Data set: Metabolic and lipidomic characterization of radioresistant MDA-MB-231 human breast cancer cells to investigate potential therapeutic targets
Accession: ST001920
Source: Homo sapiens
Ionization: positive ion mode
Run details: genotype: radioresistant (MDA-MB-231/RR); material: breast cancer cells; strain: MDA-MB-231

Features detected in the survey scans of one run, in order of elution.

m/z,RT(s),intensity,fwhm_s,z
508.7,69,2.9e4,3,-
609.8,69,2.8e4,5,-
624.5,69,1.8e4,2,-
746.8,69,1.8e4,3,-
777.2,69,1.7e4,4,-
735.6,69,1.7e4,6,-
504.6,70,2.7e4,3,-
480.6,70,2.6e4,3,-
684.1,70,1.8e4,3,-
522.0,70,1.7e4,2,-
639.8,70,1.7e4,4,-
746.5,70,3.3e4,5,-
985.4,70,2.6e4,6,-
523.2,70,2.0e4,4,-
1015.4,70,2.0e4,4,-
577.6,70,2.0e4,10,-
762.9,70,1.9e4,3,-
1042.6,70,1.8e4,3,1
790.0,70,2.2e4,10,-
615.2,70,1.8e4,8,-
640.5,70,1.8e4,5,-
805.5,70,1.8e4,6,-
704.4,70,1.8e4,9,-
759.1,70,3.1e4,5,-
785.7,70,3.3e4,4,-
834.4,70,2.0e4,10,-
532.2,70,3.5e4,4,-
578.8,70,3.5e4,10,1
640.9,70,2.3e4,6,-
985.1,70,2.1e4,1,-
721.4,70,2.0e4,5,-
703.6,70,1.7e4,7,-
690.5,70,1.7e4,1,-
813.6,70,1.7e4,4,-
537.5,70,1.6e4,2,-
820.2,70,3.2e4,2,1
816.9,70,2.8e4,4,-
719.5,70,1.8e4,1,-
1041.5,70,1.8e4,3,-
579.0,70,3.2e4,5,-
610.8,70,3.0e4,5,-
833.8,70,2.3e4,4,-
584.2,70,1.7e4,1,-
1013.8,71,3.5e4,3,-
611.1,71,3.3e4,3,-
805.0,71,3.0e4,4,-
810.6,71,2.5e4,3,1
806.5,71,2.3e4,2,-
484.9,71,2.2e4,7,-
832.8,71,2.1e4,3,-
792.6,71,1.9e4,1,-
607.5,71,1.8e4,3,-
536.9,71,1.8e4,2,-
766.1,71,1.8e4,3,-
670.6,71,1.7e4,2,-
780.5,71,1.7e4,5,-
985.6,71,2.5e4,2,-
825.4,71,1.9e4,4,-
633.3,71,1.7e4,1,-
1034.2,71,1.7e4,5,-
608.6,71,2.9e4,7,-
522.9,71,1.9e4,17,-
575.7,71,1.7e4,3,-
809.5,71,1.9e4,1,-
585.2,71,3.3e4,10,-
775.3,71,2.1e4,8,-
821.3,71,2.1e4,6,-
607.0,71,1.9e4,4,-
590.8,71,1.9e4,2,-
986.7,71,1.8e4,3,-
815.0,71,1.7e4,1,-
799.9,71,2.4e4,3,-
626.8,71,2.1e4,2,-
537.1,71,1.9e4,13,-
625.1,71,2.6e4,8,1
783.3,71,2.1e4,1,-
823.5,71,2.1e4,14,1
1037.1,71,1.9e4,2,-
799.2,71,1.8e4,2,-
704.6,71,1.8e4,1,-
762.5,71,3.1e4,7,1
759.2,71,2.8e4,1,-
1014.1,71,2.7e4,9,-
612.2,71,2.6e4,10,-
407.6,71,1.8e4,2,-
535.2,71,1.8e4,5,-
564.2,72,2.4e4,9,-
532.6,72,1.9e4,1,-
789.5,72,3.1e4,4,-
597.8,72,1.9e4,4,-
586.3,72,1.9e4,2,-
680.2,72,1.9e4,5,-
522.1,72,1.7e4,3,-
608.3,72,2.5e4,3,-
627.0,72,2.2e4,7,-
703.5,72,1.9e4,4,-
758.6,72,3.0e4,3,-
733.6,72,2.9e4,4,-
746.5,72,2.4e4,2,1
895.7,72,1.8e4,6,-
